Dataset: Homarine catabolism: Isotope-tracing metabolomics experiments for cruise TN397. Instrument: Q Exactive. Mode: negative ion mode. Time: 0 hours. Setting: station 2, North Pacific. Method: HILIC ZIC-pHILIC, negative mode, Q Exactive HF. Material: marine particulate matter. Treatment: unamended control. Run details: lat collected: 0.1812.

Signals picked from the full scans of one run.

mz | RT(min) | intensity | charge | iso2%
143.035 | 4.81 | 9.8e4 | - | -
114.935 | 4.81 | 8.4e4 | - | -
211.073 | 4.81 | 7.8e4 | - | -
103.029 | 4.81 | 6.3e4 | - | -
158.035 | 4.81 | 5.2e4 | - | -
67.029 | 4.83 | 3.4e5 | - | -
98.966 | 4.83 | 3.3e5 | - | -
94.004 | 4.83 | 9.0e4 | - | -
116.034 | 4.83 | 7.4e4 | - | -
200.057 | 4.83 | 7.1e4 | - | -
96.044 | 4.83 | 6.2e4 | - | -
227.105 | 4.83 | 5.8e4 | - | -
106.097 | 4.83 | 5.6e4 | - | -
255.100 | 4.83 | 5.4e4 | - | -
119.043 | 4.83 | 5.1e4 | - | -
182.047 | 4.83 | 4.9e4 | - | -
147.056 | 4.84 | 5.0e4 | - | -
225.089 | 4.86 | 1.2e5 | - | -
150.030 | 4.86 | 8.5e4 | - | -
218.105 | 4.86 | 7.2e4 | - | -
178.073 | 4.86 | 6.0e4 | - | -
66.017 | 4.86 | 6.0e4 | - | -
135.038 | 4.86 | 5.3e4 | - | -
473.283 | 4.86 | 4.4e4 | - | -
122.035 | 4.87 | 5.4e5 | - | -
161.083 | 4.87 | 2.5e5 | - | -
104.024 | 4.87 | 1.8e5 | - | -
230.105 | 4.87 | 8.5e4 | - | -
229.084 | 4.87 | 7.6e4 | - | -
248.766 | 4.87 | 6.3e4 | - | -
129.030 | 4.87 | 6.0e4 | - | -
61.969 | 4.87 | 5.6e4 | - | -
177.041 | 4.87 | 5.1e4 | - | -
223.074 | 4.87 | 5.1e4 | - | -
199.062 | 4.87 | 4.6e4 | - | -
61.027 | 4.90 | 9.1e4 | - | -
189.089 | 4.90 | 5.3e4 | - | -
219.088 | 4.90 | 4.6e4 | - | -
198.078 | 4.92 | 2.3e5 | - | -
228.089 | 4.92 | 1.3e5 | - | -
213.089 | 4.92 | 1.2e5 | - | -
213.073 | 4.92 | 1.0e5 | - | -
237.089 | 4.92 | 8.0e4 | - | -
215.105 | 4.92 | 7.1e4 | - | -
172.070 | 4.92 | 5.2e4 | - | -
211.912 | 4.92 | 4.6e4 | - | -
101.023 | 4.94 | 8.4e4 | - | -
243.100 | 4.95 | 5.9e4 | - | -
99.055 | 4.95 | 5.5e4 | - | -
137.054 | 4.95 | 4.5e4 | - | -
164.071 | 4.97 | 2.9e5 | - | -
115.014 | 4.97 | 6.7e4 | - | -
91.039 | 4.97 | 4.9e4 | - | -
61.001 | 4.98 | 3.8e5 | - | -
61.037 | 4.98 | 8.8e4 | - | -
226.931 | 4.98 | 4.5e4 | - | -
98.966 | 5.00 | 2.9e5 | - | -
139.937 | 5.00 | 6.5e4 | - | -
108.044 | 5.01 | 5.5e4 | - | -
178.062 | 5.01 | 4.3e4 | - | -
213.089 | 5.03 | 1.1e5 | - | -
151.051 | 5.03 | 5.5e4 | - | -
179.093 | 5.03 | 5.3e4 | - | -
158.055 | 5.03 | 5.0e4 | - | -
92.025 | 5.04 | 5.3e5 | - | -
61.036 | 5.04 | 1.1e5 | - | -
93.019 | 5.06 | 7.8e4 | - | -
158.035 | 5.06 | 7.2e4 | - | -
119.048 | 5.06 | 6.7e4 | - | -
149.054 | 5.06 | 5.5e4 | - | -
126.066 | 5.06 | 4.6e4 | - | -
214.080 | 5.07 | 1.2e5 | - | -
109.941 | 5.07 | 5.2e4 | - | -
83.035 | 5.09 | 5.7e4 | - | -
116.933 | 5.09 | 5.0e4 | - | -
117.020 | 5.12 | 1.2e5 | - | -
266.090 | 5.12 | 8.8e4 | - | -
110.071 | 5.12 | 7.6e4 | - | -
123.966 | 5.12 | 5.4e4 | - | -
210.059 | 5.13 | 1.5e5 | - | -
187.073 | 5.13 | 1.3e5 | - | -
101.023 | 5.13 | 1.0e5 | - | -
227.105 | 5.13 | 8.6e4 | - | -
176.082 | 5.13 | 8.5e4 | - | -
176.057 | 5.13 | 7.1e4 | - | -
179.057 | 5.13 | 5.4e4 | - | -
308.048 | 5.13 | 4.4e4 | - | -
172.121 | 5.15 | 8.7e4 | - | -
112.014 | 5.15 | 7.6e4 | - | -
109.051 | 5.16 | 1.1e5 | - | -
137.046 | 5.16 | 1.1e5 | - | -
61.027 | 5.16 | 1.1e5 | - | -
68.024 | 5.16 | 8.7e4 | - | -
96.019 | 5.16 | 7.0e4 | - | -
239.140 | 5.16 | 6.0e4 | - | -
131.043 | 5.16 | 5.7e4 | - | -
159.030 | 5.16 | 5.5e4 | - | -
248.766 | 5.18 | 8.5e4 | - | -
105.982 | 5.18 | 7.4e4 | - | -
100.003 | 5.18 | 5.4e4 | - | -
